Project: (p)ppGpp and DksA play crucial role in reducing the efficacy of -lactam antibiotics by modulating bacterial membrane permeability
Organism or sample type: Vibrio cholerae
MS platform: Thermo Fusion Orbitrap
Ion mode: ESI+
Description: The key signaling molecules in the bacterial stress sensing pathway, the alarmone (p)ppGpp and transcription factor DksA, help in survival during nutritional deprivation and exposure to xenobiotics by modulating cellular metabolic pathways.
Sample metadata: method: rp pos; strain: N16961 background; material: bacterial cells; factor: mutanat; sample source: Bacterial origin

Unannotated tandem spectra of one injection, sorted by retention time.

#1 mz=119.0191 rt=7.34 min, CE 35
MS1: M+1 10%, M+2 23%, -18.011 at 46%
55.6188 (I=776)
68.0308 (I=850)
101.0432 (I=822)
103.6491 (I=999)

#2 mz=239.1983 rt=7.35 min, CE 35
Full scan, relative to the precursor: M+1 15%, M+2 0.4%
65.0434 (I=77)
129.9064 (I=82)
231.7671 (I=85)
239.1992 (I=999)

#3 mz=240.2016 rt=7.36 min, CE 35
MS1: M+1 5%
58.0227 (I=881)
59.9087 (I=894)
65.0355 (I=867)
82.0627 (I=892)
137.1068 (I=999)
175.0701 (I=812)
231.1017 (I=894)

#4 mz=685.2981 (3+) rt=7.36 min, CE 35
50.2935 (I=420)
51.4619 (I=405)
52.3509 (I=560)
53.8083 (I=436)
64.2230 (I=505)
68.1032 (I=454)
70.0655 (I=545)
84.6746 (I=430)
86.0968 (I=999)
104.0532 (I=436)
110.0716 (I=547)
112.0302 (I=430)
142.8970 (I=610)
164.0502 (I=485)
285.6498 (I=490)
287.9210 (I=500)
337.9489 (I=498)
416.1116 (I=473)
434.7130 (I=650)
435.2121 (I=568)
599.8288 (I=529)
825.3250 (I=552)
830.1361 (I=639)
888.5789 (I=533)
1345.9287 (I=522)
1510.2329 (I=565)
1987.4327 (I=565)

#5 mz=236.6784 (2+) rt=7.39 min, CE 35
53.2220 (I=103)
54.5787 (I=90)
54.6949 (I=89)
56.5101 (I=113)
58.6554 (I=116)
61.4228 (I=90)
69.0702 (I=284)
72.0810 (I=119)
73.0471 (I=388)
84.0813 (I=840)
86.0969 (I=999)
91.0575 (I=148)
115.3950 (I=104)
125.4277 (I=110)
129.1028 (I=652)
149.0164 (I=102)
152.6337 (I=106)
160.0604 (I=115)
179.2565 (I=100)
182.7560 (I=108)
190.9967 (I=99)
223.0646 (I=633)
227.4516 (I=118)
359.2661 (I=195)
394.4260 (I=131)

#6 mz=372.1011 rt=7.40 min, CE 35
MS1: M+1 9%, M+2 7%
73.0472 (I=999)
74.0467 (I=128)
74.0507 (I=68)
91.0579 (I=667)
92.0574 (I=132)
129.0549 (I=78)
144.9549 (I=79)
207.2634 (I=66)
268.9799 (I=156)
269.9797 (I=149)
285.0114 (I=345)
286.0110 (I=603)
300.0632 (I=78)
314.3431 (I=82)
355.0719 (I=149)
356.0710 (I=597)

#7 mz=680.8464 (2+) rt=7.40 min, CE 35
54.0127 (I=217)
56.4489 (I=257)
62.4752 (I=257)
62.8276 (I=231)
68.2791 (I=215)
71.5696 (I=255)
73.8409 (I=241)
80.1553 (I=253)
86.0968 (I=999)
149.9772 (I=388)
149.9933 (I=324)
150.0016 (I=333)
173.5354 (I=492)
177.2223 (I=232)
193.4966 (I=252)
215.1395 (I=447)
243.1356 (I=401)
263.3093 (I=285)
284.1437 (I=227)
284.3619 (I=259)
443.2166 (I=327)
484.0214 (I=283)
657.6117 (I=258)
680.8502 (I=727)

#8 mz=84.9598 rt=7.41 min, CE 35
61.2118 (I=936)
69.2530 (I=951)
69.3932 (I=999)

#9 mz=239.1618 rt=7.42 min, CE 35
69.0703 (I=286)
85.0654 (I=282)
105.0192 (I=296)
149.9168 (I=260)
153.9897 (I=275)
189.0279 (I=338)
239.1627 (I=999)

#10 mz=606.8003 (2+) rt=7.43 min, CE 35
71.2619 (I=273)
72.0810 (I=999)
77.1856 (I=314)
86.0969 (I=504)
94.7580 (I=283)
109.0051 (I=299)
120.0812 (I=843)
149.9691 (I=302)
149.9783 (I=374)
149.9952 (I=277)
150.0038 (I=283)
150.0437 (I=281)
173.5351 (I=514)
204.0819 (I=288)
219.1497 (I=587)
242.9002 (I=303)
247.1457 (I=270)
253.8221 (I=280)
389.7285 (I=337)
402.9861 (I=277)
417.7474 (I=287)
463.5035 (I=301)
551.2490 (I=320)
575.8670 (I=274)
606.8000 (I=301)
617.2093 (I=362)
784.3981 (I=311)
912.7911 (I=297)

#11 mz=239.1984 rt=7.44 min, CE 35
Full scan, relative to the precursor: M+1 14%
59.0291 (I=88)
94.0951 (I=91)
163.8636 (I=79)
239.1990 (I=999)

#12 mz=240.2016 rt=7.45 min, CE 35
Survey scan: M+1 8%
55.0446 (I=661)
131.9183 (I=775)
240.2021 (I=999)

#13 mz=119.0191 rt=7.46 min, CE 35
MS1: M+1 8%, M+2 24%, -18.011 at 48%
51.1707 (I=760)
55.9952 (I=726)
56.2344 (I=698)
57.3322 (I=773)
59.7391 (I=910)
63.4526 (I=949)
64.4104 (I=798)
67.2835 (I=876)
84.3362 (I=999)

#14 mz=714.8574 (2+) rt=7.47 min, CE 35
70.0655 (I=31)
72.0812 (I=338)
84.0447 (I=28)
87.0558 (I=39)
88.0397 (I=35)
157.0978 (I=39)
169.0977 (I=44)
175.1198 (I=36)
226.0833 (I=33)
244.0939 (I=34)
257.1615 (I=41)
272.1252 (I=35)
274.1885 (I=147)
341.1469 (I=36)
345.2255 (I=63)
369.1425 (I=34)
387.2729 (I=36)
444.2949 (I=336)
445.2975 (I=56)
543.3644 (I=60)
656.3215 (I=52)
656.8204 (I=38)
657.4075 (I=72)
705.8543 (I=32)
706.3506 (I=55)
706.8490 (I=29)
714.8602 (I=999)
785.4639 (I=36)

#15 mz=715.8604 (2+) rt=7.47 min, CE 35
70.0653 (I=62)
72.0812 (I=479)
73.0843 (I=37)
84.0448 (I=50)
86.0967 (I=64)
87.0557 (I=53)
88.0395 (I=53)
102.0552 (I=51)
169.0981 (I=54)
173.5365 (I=61)
226.0833 (I=50)
230.0776 (I=41)
244.0939 (I=61)
257.1613 (I=47)
272.1259 (I=50)
274.1883 (I=241)
345.2255 (I=82)
369.1426 (I=39)
387.2721 (I=47)
444.2950 (I=425)
445.2988 (I=185)
543.3626 (I=57)
657.3214 (I=50)
657.4073 (I=41)
658.4090 (I=43)
706.8486 (I=52)
715.8627 (I=999)
785.4678 (I=41)

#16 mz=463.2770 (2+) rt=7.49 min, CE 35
54.5154 (I=235)
57.4539 (I=186)
70.0654 (I=660)
72.0812 (I=254)
73.0471 (I=301)
79.5475 (I=179)
84.0811 (I=246)
86.0969 (I=999)
149.0454 (I=241)
154.7857 (I=179)
155.0814 (I=203)
202.5487 (I=201)
203.9115 (I=179)
223.0641 (I=407)
225.0438 (I=549)
263.0401 (I=193)
280.9037 (I=216)
281.0523 (I=204)
285.0116 (I=202)
299.0632 (I=643)
342.0207 (I=199)
359.0291 (I=316)
360.0300 (I=445)
361.0270 (I=215)
363.2402 (I=381)
430.0911 (I=740)
626.5458 (I=260)
699.6096 (I=202)

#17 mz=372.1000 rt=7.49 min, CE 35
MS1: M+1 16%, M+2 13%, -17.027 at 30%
62.0905 (I=83)
73.0472 (I=999)
74.0466 (I=101)
91.0579 (I=987)
92.0573 (I=177)
101.0602 (I=87)
116.0901 (I=81)
149.9653 (I=102)
149.9728 (I=89)
149.9812 (I=126)
150.0062 (I=87)
150.0142 (I=94)
198.8865 (I=84)
268.9792 (I=152)
269.9791 (I=226)
273.9147 (I=76)
274.1507 (I=79)
285.0108 (I=463)
286.0115 (I=794)
300.0623 (I=110)
332.3073 (I=88)
355.0717 (I=233)
356.0721 (I=710)

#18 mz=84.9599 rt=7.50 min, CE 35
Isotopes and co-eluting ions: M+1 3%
50.1980 (I=999)
52.7344 (I=855)
54.2988 (I=848)
63.0222 (I=752)
70.6574 (I=876)

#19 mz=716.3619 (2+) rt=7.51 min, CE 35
52.6121 (I=136)
58.7417 (I=118)
61.7690 (I=105)
62.5782 (I=122)
65.1579 (I=101)
66.3146 (I=112)
72.0810 (I=427)
90.8121 (I=129)
106.0220 (I=122)
123.9297 (I=110)
127.9222 (I=122)
143.6965 (I=137)
157.4699 (I=127)
199.7665 (I=123)
246.0114 (I=127)
247.3478 (I=149)
275.1897 (I=165)
290.1917 (I=137)
375.0400 (I=134)
444.2940 (I=270)
445.2975 (I=267)
615.1078 (I=151)
716.3619 (I=999)
783.7875 (I=132)

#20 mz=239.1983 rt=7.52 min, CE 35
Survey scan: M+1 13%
67.0546 (I=125)
182.8275 (I=111)
239.1991 (I=999)

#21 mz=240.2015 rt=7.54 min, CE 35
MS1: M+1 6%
58.0524 (I=499)
64.9629 (I=510)
105.9683 (I=482)
107.9958 (I=470)
113.0291 (I=521)
203.0996 (I=580)
240.2021 (I=999)

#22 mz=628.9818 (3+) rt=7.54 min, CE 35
58.0623 (I=45)
59.0754 (I=56)
70.0098 (I=45)
72.0811 (I=87)
86.0969 (I=999)
108.1795 (I=46)
145.3092 (I=51)
180.8994 (I=45)
185.1659 (I=74)
201.1242 (I=89)
203.1399 (I=52)
224.2328 (I=47)
313.9034 (I=45)
331.5119 (I=50)
476.9085 (I=50)
523.5972 (I=91)
606.2869 (I=100)
617.1841 (I=63)
641.8079 (I=91)
683.3267 (I=144)
683.8278 (I=86)
692.3286 (I=132)
692.8335 (I=119)
734.6953 (I=45)
841.9044 (I=127)
842.4096 (I=139)
1188.8293 (I=47)
1454.9395 (I=52)

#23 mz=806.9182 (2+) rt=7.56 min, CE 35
51.6298 (I=51)
53.0815 (I=59)
57.1520 (I=53)
62.2526 (I=49)
72.0812 (I=344)
86.0969 (I=578)
87.0555 (I=69)
112.9129 (I=57)
122.5669 (I=49)
173.5365 (I=155)
185.1653 (I=540)
185.9288 (I=53)
211.1558 (I=65)
213.1604 (I=157)
270.1819 (I=61)
345.2256 (I=270)
364.8081 (I=59)
515.3324 (I=379)
556.9005 (I=55)
614.4000 (I=76)
700.8430 (I=82)
712.8664 (I=84)
728.4490 (I=74)
806.9221 (I=999)
1141.0663 (I=54)
1171.1530 (I=58)
1282.9360 (I=60)
1596.3954 (I=58)

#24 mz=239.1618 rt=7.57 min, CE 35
57.0702 (I=267)
90.0493 (I=287)
194.7749 (I=254)
227.0937 (I=254)
239.1627 (I=999)

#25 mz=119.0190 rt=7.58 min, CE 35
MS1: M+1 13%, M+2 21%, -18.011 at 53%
69.0703 (I=999)
90.0770 (I=819)
107.9702 (I=932)

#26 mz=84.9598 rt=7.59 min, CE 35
51.0057 (I=904)
56.4397 (I=859)
61.5324 (I=990)
62.8581 (I=969)
65.8131 (I=941)
67.0030 (I=947)
71.5820 (I=999)

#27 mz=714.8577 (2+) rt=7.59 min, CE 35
53.2371 (I=141)
58.4380 (I=145)
72.0812 (I=281)
73.0284 (I=161)
73.6500 (I=158)
92.2699 (I=143)
97.5350 (I=139)
122.2903 (I=151)
153.8764 (I=166)
165.9533 (I=181)
192.2276 (I=174)
198.2359 (I=155)
254.2983 (I=145)
267.9291 (I=144)
269.6227 (I=151)
274.1881 (I=241)
309.6171 (I=136)
376.3534 (I=151)
399.6687 (I=174)
433.2219 (I=150)
444.2921 (I=328)
604.6808 (I=176)
714.8602 (I=999)
831.9826 (I=164)
886.1675 (I=183)
1002.7244 (I=175)
1236.5483 (I=175)
1334.8457 (I=169)

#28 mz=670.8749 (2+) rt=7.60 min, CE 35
56.6153 (I=184)
59.5361 (I=221)
60.2059 (I=177)
61.7327 (I=175)
67.2476 (I=182)
67.7759 (I=169)
68.2473 (I=173)
72.0812 (I=999)
81.0155 (I=192)
81.6495 (I=177)
126.2643 (I=198)
129.1027 (I=222)
135.2560 (I=189)
171.1497 (I=589)
182.0011 (I=238)
282.3807 (I=197)
331.7286 (I=179)
522.5709 (I=227)
586.4228 (I=174)
662.8531 (I=203)
664.6384 (I=207)
670.8813 (I=432)
672.3947 (I=320)
1018.1174 (I=230)
1063.8591 (I=245)

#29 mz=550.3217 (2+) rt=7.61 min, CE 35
70.0654 (I=183)
72.0812 (I=760)
84.0813 (I=109)
86.0969 (I=714)
107.9673 (I=98)
117.7508 (I=106)
129.1027 (I=127)
143.6048 (I=100)
147.1131 (I=102)
149.9761 (I=137)
149.9939 (I=129)
150.0019 (I=161)
150.0096 (I=118)
165.4055 (I=111)
173.5359 (I=171)
177.5243 (I=129)
185.1655 (I=999)
213.1603 (I=932)
312.2281 (I=234)
405.0705 (I=97)
430.1592 (I=105)
444.2466 (I=170)
543.9672 (I=105)
550.3248 (I=192)
675.3337 (I=201)
788.4164 (I=199)
887.4865 (I=237)
1028.1561 (I=107)

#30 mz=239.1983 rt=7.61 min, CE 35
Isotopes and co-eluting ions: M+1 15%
73.0474 (I=102)
86.9542 (I=94)
89.9209 (I=97)
140.0684 (I=93)
239.1992 (I=999)

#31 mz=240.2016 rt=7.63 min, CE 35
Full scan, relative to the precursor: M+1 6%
55.5268 (I=774)
63.1343 (I=873)
63.4103 (I=881)
81.0363 (I=931)
83.1088 (I=999)
88.6064 (I=862)
216.9629 (I=913)

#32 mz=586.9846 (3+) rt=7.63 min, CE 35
69.0702 (I=65)
70.0655 (I=102)
74.0603 (I=78)
86.0969 (I=999)
87.1000 (I=71)
116.0711 (I=200)
129.1024 (I=118)
142.1233 (I=88)
185.0927 (I=66)
187.1451 (I=217)
201.0873 (I=65)
203.1028 (I=121)
215.1396 (I=230)
226.1556 (I=146)
231.0983 (I=132)
302.1354 (I=164)
509.2715 (I=70)
574.6458 (I=341)
574.9810 (I=250)
575.3142 (I=179)
580.6503 (I=89)
586.9862 (I=203)
617.1901 (I=65)
772.4084 (I=234)
772.9109 (I=302)
773.4115 (I=99)
823.4306 (I=92)
823.9329 (I=81)

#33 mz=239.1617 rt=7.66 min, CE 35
56.0744 (I=216)
87.9975 (I=223)
239.1623 (I=999)

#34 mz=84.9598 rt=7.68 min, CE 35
57.0919 (I=999)
61.4981 (I=958)

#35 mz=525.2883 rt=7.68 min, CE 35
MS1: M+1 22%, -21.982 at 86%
86.0967 (I=41)
181.8182 (I=35)
250.9625 (I=38)
489.2209 (I=36)
525.2903 (I=999)

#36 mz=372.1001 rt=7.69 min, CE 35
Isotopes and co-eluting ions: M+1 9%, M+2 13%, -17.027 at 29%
73.0473 (I=999)
74.0467 (I=258)
74.0506 (I=103)
91.0578 (I=851)
92.0573 (I=178)
104.1449 (I=88)
111.0447 (I=110)
122.0839 (I=87)
145.8246 (I=86)
214.7607 (I=109)
268.0002 (I=173)
268.9785 (I=230)
269.9794 (I=231)
285.0107 (I=362)
286.0100 (I=613)
356.0722 (I=671)

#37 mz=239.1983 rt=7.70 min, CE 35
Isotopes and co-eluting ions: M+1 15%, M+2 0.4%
75.0518 (I=74)
81.0702 (I=112)
191.9780 (I=83)
225.0610 (I=104)
239.1990 (I=999)

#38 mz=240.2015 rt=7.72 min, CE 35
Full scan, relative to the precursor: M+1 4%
96.0979 (I=677)
127.1452 (I=653)
162.1494 (I=733)
240.2025 (I=999)

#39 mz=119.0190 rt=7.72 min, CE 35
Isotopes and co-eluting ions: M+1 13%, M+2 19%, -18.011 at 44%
91.0546 (I=999)
105.0920 (I=605)
116.3844 (I=560)

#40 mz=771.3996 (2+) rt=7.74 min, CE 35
70.0655 (I=28)
72.0812 (I=220)
86.0969 (I=379)
87.0558 (I=38)
88.0396 (I=23)
101.0712 (I=25)
143.1185 (I=25)
173.0560 (I=27)
173.5457 (I=32)
185.1657 (I=388)
213.1608 (I=106)
244.0935 (I=29)
257.1619 (I=46)
274.1884 (I=149)
345.2252 (I=32)
385.2101 (I=33)
387.2734 (I=30)
444.2950 (I=296)
445.2979 (I=22)
543.3632 (I=56)
657.4055 (I=59)
665.3282 (I=73)
665.8298 (I=25)
712.8607 (I=44)
713.3688 (I=27)
762.8968 (I=30)
771.4029 (I=999)
785.4637 (I=31)

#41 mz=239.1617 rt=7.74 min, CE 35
81.0702 (I=275)
123.8919 (I=189)
239.1628 (I=999)

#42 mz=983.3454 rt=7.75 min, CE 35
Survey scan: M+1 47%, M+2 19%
55.0532 (I=260)
70.0654 (I=999)
87.9398 (I=311)
103.9773 (I=313)
104.0532 (I=788)
104.9861 (I=260)
182.0426 (I=268)
213.0877 (I=724)
344.1283 (I=579)
429.7344 (I=317)
484.8153 (I=366)
549.5062 (I=290)
686.0483 (I=310)
953.8367 (I=347)

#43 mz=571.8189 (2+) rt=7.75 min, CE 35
70.0654 (I=184)
70.3091 (I=76)
77.9512 (I=71)
80.9996 (I=88)
82.2634 (I=81)
84.4479 (I=73)
86.0969 (I=999)
96.2060 (I=90)
127.8733 (I=69)
128.0417 (I=69)
128.6057 (I=77)
140.2264 (I=75)
165.8819 (I=74)
180.1329 (I=73)
196.1932 (I=79)
199.1815 (I=424)
201.1240 (I=153)
227.1762 (I=209)
229.1191 (I=135)
231.4074 (I=75)
242.8227 (I=84)
402.1877 (I=75)
442.7006 (I=76)
460.2419 (I=156)
493.2018 (I=82)
563.3259 (I=72)
715.4378 (I=81)
1053.7568 (I=86)

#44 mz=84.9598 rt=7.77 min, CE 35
55.8217 (I=730)
55.9649 (I=999)
63.4934 (I=689)
82.4939 (I=786)

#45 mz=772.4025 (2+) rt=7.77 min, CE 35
50.0856 (I=109)
57.0257 (I=92)
64.4103 (I=135)
68.7568 (I=116)
70.0654 (I=147)
72.0811 (I=570)
86.0969 (I=916)
89.5482 (I=118)
91.2243 (I=116)
103.3283 (I=100)
109.2025 (I=103)
111.7412 (I=118)
123.5205 (I=95)
185.1655 (I=645)
213.1601 (I=175)
255.3787 (I=111)
274.1884 (I=245)
350.0040 (I=121)
426.5437 (I=110)
444.2952 (I=433)
445.2975 (I=182)
665.8276 (I=136)
772.4066 (I=999)
941.1782 (I=111)
941.3942 (I=118)
994.5272 (I=111)

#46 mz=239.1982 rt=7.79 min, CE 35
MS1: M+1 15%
67.0545 (I=122)
96.8836 (I=78)
144.1425 (I=85)
166.1853 (I=112)
239.1991 (I=999)

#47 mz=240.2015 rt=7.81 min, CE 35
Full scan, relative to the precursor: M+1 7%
104.0833 (I=646)
143.9466 (I=643)
177.1831 (I=644)
193.9318 (I=645)
240.2017 (I=999)

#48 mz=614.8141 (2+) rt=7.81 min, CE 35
55.3234 (I=88)
57.6722 (I=84)
64.1546 (I=85)
72.0810 (I=280)
84.0810 (I=170)
89.1216 (I=91)
92.2866 (I=86)
114.5144 (I=89)
120.0814 (I=999)
126.6861 (I=91)
129.1026 (I=318)
149.9680 (I=85)
149.9768 (I=110)
149.9932 (I=109)
150.0015 (I=92)
184.6591 (I=89)
186.1238 (I=173)
188.3168 (I=84)
219.1501 (I=633)
247.1452 (I=334)
391.4308 (I=100)
420.2124 (I=102)
555.7892 (I=140)
605.8104 (I=160)
606.3118 (I=110)
614.8180 (I=397)
652.3425 (I=90)
657.6035 (I=95)

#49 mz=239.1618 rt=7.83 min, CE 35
114.9225 (I=407)
122.9038 (I=358)
178.0940 (I=373)
239.1632 (I=999)

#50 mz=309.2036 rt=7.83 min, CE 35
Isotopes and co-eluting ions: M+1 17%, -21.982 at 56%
80.9481 (I=206)
86.0976 (I=83)
260.1899 (I=87)
309.2050 (I=999)

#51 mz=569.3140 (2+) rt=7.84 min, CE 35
52.7113 (I=31)
56.7271 (I=28)
58.8593 (I=28)
64.8706 (I=28)
72.0412 (I=26)
73.3410 (I=27)
80.9481 (I=30)
86.0967 (I=57)
92.2696 (I=27)
97.1839 (I=28)
106.4003 (I=28)
116.0289 (I=28)
127.6727 (I=30)
131.0436 (I=29)
144.0166 (I=28)
272.2341 (I=32)
305.8407 (I=28)
322.1718 (I=34)
346.2632 (I=31)
569.3166 (I=999)
571.3689 (I=30)
636.2465 (I=32)
681.1069 (I=29)
688.0544 (I=35)
710.6371 (I=31)
763.6463 (I=31)
771.6327 (I=34)
1115.0181 (I=38)
